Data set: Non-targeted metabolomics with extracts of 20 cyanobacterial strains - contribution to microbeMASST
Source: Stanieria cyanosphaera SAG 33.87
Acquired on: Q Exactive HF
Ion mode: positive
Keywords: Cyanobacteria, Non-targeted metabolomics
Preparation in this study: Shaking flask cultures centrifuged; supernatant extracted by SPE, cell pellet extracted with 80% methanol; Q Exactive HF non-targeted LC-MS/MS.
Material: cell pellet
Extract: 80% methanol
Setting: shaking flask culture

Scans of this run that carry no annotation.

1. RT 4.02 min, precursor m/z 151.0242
m/z: 69.023 70.951 73.047 81.070 95.086 105.070 109.065 146.030 151.024
I: 199 202 256 294 456 283 432 249 999

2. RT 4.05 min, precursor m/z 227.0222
m/z: 86.097 90.977 108.034 193.865 210.992 220.973 227.018
I: 333 274 153 137 219 327 999

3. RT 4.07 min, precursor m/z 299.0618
m/z: 261.902 278.817 281.052 283.030 285.028 299.061
I: 54 57 86 194 118 999

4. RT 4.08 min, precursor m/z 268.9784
m/z: 83.068 131.046 220.213 268.978
I: 32 36 100 999

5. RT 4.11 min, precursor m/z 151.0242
m/z: 67.055 69.942 73.047 81.071 91.057 95.085 109.065 117.966 151.024
I: 226 188 207 230 244 284 370 226 999

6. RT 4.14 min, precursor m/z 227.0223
m/z: 86.097 90.977 175.058 210.990 220.979
I: 882 999 461 637 970

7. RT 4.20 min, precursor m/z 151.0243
m/z: 81.071 91.058 109.065 109.103 117.966 123.080 128.021 151.024
I: 396 286 330 275 260 380 218 999

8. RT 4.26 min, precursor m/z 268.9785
m/z: 51.816 53.544 55.880 57.071 75.262 78.332 85.273 89.193 134.551 178.432 224.218 268.978
I: 37 41 37 40 37 34 33 35 38 44 59 999

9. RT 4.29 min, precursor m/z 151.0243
m/z: 67.055 91.058 95.086 105.070 107.086 109.065 116.967 117.966 151.024
I: 309 308 498 203 244 244 245 299 999

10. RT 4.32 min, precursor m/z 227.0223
m/z: 86.097 90.977 96.129
I: 511 999 388

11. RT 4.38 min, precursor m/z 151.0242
m/z: 68.079 70.968 91.058 93.054 93.070 95.086 105.070 109.065 120.871 128.018 151.024
I: 149 140 153 261 176 205 183 247 162 200 999

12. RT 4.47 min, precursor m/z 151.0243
m/z: 67.055 72.005 93.071 95.086 109.065 117.967 128.019 146.029 151.025
I: 199 204 206 281 307 356 222 195 999

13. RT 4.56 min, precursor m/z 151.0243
m/z: 78.907 81.070 93.055 109.065 109.101 117.966 123.081 128.020 151.024
I: 201 301 248 365 331 465 246 289 999

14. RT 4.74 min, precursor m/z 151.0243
m/z: 66.080 73.047 81.070 93.037 109.065 117.966 123.081 130.897 133.997 151.024
I: 246 333 539 286 365 372 321 302 255 999

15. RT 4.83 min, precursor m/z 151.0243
m/z: 81.071 95.086 109.065 109.101 123.080 128.019 151.025
I: 237 300 305 259 272 334 999

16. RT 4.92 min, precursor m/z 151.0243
m/z: 67.055 95.086 109.066 117.966 123.081 151.024
I: 167 361 211 282 166 999

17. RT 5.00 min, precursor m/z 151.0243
m/z: 77.098 81.071 105.071 109.065 117.966 119.018 123.081 128.019 151.025
I: 226 203 412 255 214 224 445 300 999

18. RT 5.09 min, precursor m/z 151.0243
m/z: 73.000 81.035 91.058 95.050 95.086 105.071 109.066 109.102 117.967 123.080 151.025
I: 140 141 192 152 192 162 241 210 200 220 999

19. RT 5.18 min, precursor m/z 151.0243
m/z: 52.946 79.938 81.070 91.119 95.049 95.086 109.065 116.131 117.966 123.080 128.020 151.025
I: 167 160 268 176 232 318 247 182 294 296 214 999

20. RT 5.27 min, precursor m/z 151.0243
m/z: 89.923 90.931 107.086 109.065 109.102 128.019 151.025
I: 233 223 275 480 278 418 999

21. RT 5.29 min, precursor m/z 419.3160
m/z: 57.071 71.086 85.102 149.023
I: 493 999 510 911

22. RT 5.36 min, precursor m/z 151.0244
m/z: 91.058 93.037 95.086 105.070 151.024
I: 171 118 201 164 999

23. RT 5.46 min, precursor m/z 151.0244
m/z: 67.039 86.892 91.058 95.086 105.071 109.065 109.101 123.080 123.118 140.982 151.025
I: 178 185 181 220 258 357 217 230 182 206 999

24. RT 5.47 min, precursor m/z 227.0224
m/z: 86.097 90.097 90.977 96.942
I: 641 350 999 446

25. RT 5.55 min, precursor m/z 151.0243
m/z: 64.998 65.035 81.071 105.071 109.065 145.925 151.025
I: 216 216 232 213 444 248 999

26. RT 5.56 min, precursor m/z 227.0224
m/z: 86.097 90.977 119.148 227.022
I: 321 698 206 999

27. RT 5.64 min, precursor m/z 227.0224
m/z: 70.092 86.097 90.977 187.063 221.905 224.982
I: 405 569 999 475 629 705

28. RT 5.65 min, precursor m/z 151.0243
m/z: 67.055 73.047 95.086 100.025 109.065 117.965 123.116 151.024
I: 271 223 302 263 380 291 208 999

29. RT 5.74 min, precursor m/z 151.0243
m/z: 69.071 81.070 95.086 109.065 117.966 123.081 133.064 140.983 151.024
I: 235 297 427 388 303 288 226 199 999

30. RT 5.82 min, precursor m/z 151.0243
m/z: 75.044 77.051 81.070 95.086 105.069 109.065 109.101 128.019 133.106 151.024
I: 217 195 243 229 197 400 298 376 184 999

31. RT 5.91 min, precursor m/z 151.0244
m/z: 67.055 81.071 95.049 95.086 107.086 109.065 123.080 123.117 128.020 151.025
I: 213 542 252 346 267 370 245 196 260 999

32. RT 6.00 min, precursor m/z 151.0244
m/z: 67.055 81.070 89.108 95.086 109.014 109.065 123.080 151.024
I: 286 273 277 270 238 516 324 999

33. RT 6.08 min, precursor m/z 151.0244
m/z: 81.071 95.086 109.066 128.020 151.024
I: 276 312 429 332 999

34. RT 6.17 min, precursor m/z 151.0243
m/z: 81.070 95.049 95.086 107.086 117.966 123.080 151.024
I: 246 296 327 267 288 277 999

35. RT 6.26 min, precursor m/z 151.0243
m/z: 81.070 95.086 109.065 128.019 151.024
I: 271 281 337 412 999

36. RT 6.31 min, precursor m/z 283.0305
m/z: 220.969 266.999 268.978
I: 51 157 999

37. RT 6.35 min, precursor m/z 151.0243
m/z: 93.070 95.050 95.086 109.065 128.019 151.024
I: 300 269 340 362 378 999

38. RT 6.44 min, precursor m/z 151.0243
m/z: 93.070 95.086 100.025 109.101 123.082 128.020 151.024
I: 275 337 302 327 244 312 999

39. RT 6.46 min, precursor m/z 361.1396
m/z: 98.122 135.881 183.101 185.107 199.123 200.094 213.102 224.226 227.118 241.097 255.112 273.123 283.106 301.119 343.127 361.136
I: 65 70 59 67 143 103 87 104 167 67 386 999 370 420 96 122

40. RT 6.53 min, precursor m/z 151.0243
m/z: 95.086 105.070 109.065 128.020 151.024
I: 286 271 430 342 999

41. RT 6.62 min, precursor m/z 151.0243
m/z: 65.940 67.055 81.071 93.054 95.087 128.019 151.024
I: 238 446 359 275 252 362 999

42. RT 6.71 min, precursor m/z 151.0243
m/z: 73.048 93.972 95.086 105.070 109.101 128.019 151.024
I: 290 338 639 435 388 490 999

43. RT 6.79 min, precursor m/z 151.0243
m/z: 81.070 93.070 100.025 105.070 109.065 128.019 151.025
I: 265 266 203 220 377 245 999

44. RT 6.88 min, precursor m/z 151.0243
m/z: 81.070 93.070 95.085 105.070 109.065 123.081 128.020 151.024
I: 501 311 404 316 501 283 306 999

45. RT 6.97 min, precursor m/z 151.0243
m/z: 76.082 81.070 82.015 93.070 100.024 105.070 107.086 109.065 128.929 146.029 151.024
I: 181 316 249 396 264 272 247 277 204 233 999

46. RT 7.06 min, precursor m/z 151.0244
m/z: 67.055 81.071 93.070 95.086 109.065 109.102 120.951 133.102 151.024
I: 304 429 505 636 480 469 252 281 999

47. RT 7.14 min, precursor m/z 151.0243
m/z: 93.071 96.105 105.070 109.065 151.024
I: 324 188 235 331 999

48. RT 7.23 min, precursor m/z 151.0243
m/z: 55.933 73.047 81.070 93.037 93.070 95.086 100.025 100.952 105.070 109.065 123.081 135.008 136.021 151.024
I: 191 230 186 214 322 324 236 204 195 334 220 168 159 999

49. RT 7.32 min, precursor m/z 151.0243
m/z: 69.100 75.096 81.070 95.049 95.086 109.065 128.020 132.919 151.024
I: 200 224 215 257 376 353 432 241 999

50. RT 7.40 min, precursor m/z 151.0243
m/z: 81.070 109.065 109.102 117.966 123.080 133.101 151.024
I: 248 313 205 178 245 170 999

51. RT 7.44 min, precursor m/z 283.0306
m/z: 219.910 266.998 268.946 268.978
I: 70 145 49 999

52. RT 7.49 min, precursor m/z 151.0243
m/z: 81.070 95.086 106.020 107.048 109.065 123.080 128.020 151.024
I: 245 372 244 236 345 286 262 999

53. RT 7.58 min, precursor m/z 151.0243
m/z: 69.070 81.070 95.087 105.070 109.065 109.102 123.081 128.020 133.102 151.025
I: 212 222 182 285 379 184 230 248 270 999

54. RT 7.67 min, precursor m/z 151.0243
m/z: 73.102 81.071 95.086 108.928 109.065 123.117 128.019 133.101 140.979 151.024
I: 191 232 327 199 257 200 391 294 197 999

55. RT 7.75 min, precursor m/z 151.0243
m/z: 81.070 95.086 98.070 109.065 123.081 128.020 138.962 151.024
I: 315 275 271 341 331 382 263 999

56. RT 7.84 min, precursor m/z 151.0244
m/z: 51.080 78.874 81.071 105.070 109.065 109.101 151.024
I: 157 157 183 193 277 215 999

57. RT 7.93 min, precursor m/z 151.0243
m/z: 81.071 107.969 109.101 123.080 128.019 151.025
I: 261 257 555 445 358 999

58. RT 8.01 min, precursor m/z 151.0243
m/z: 75.027 81.070 93.070 100.025 107.086 109.065 109.101 143.860 151.025
I: 263 307 251 239 210 490 296 214 999

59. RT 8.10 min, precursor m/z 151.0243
m/z: 67.055 95.086 105.070 109.065 109.102 123.081 123.117 128.020 151.024
I: 233 277 258 494 312 467 308 374 999

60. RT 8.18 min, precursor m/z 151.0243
m/z: 50.027 81.071 95.086 98.969 123.081 151.024
I: 192 304 363 192 290 999

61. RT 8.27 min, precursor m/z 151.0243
m/z: 73.904 95.049 95.086 109.065 109.101 123.080 151.024
I: 309 309 446 415 379 324 999

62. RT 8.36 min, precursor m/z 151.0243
m/z: 95.086 105.071 109.065 123.081 128.020 151.025
I: 382 395 619 472 398 999

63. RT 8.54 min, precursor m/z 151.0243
m/z: 81.070 93.070 95.086 105.070 107.086 109.065 123.080 128.019 130.156 151.024
I: 482 321 583 424 280 568 323 558 265 999
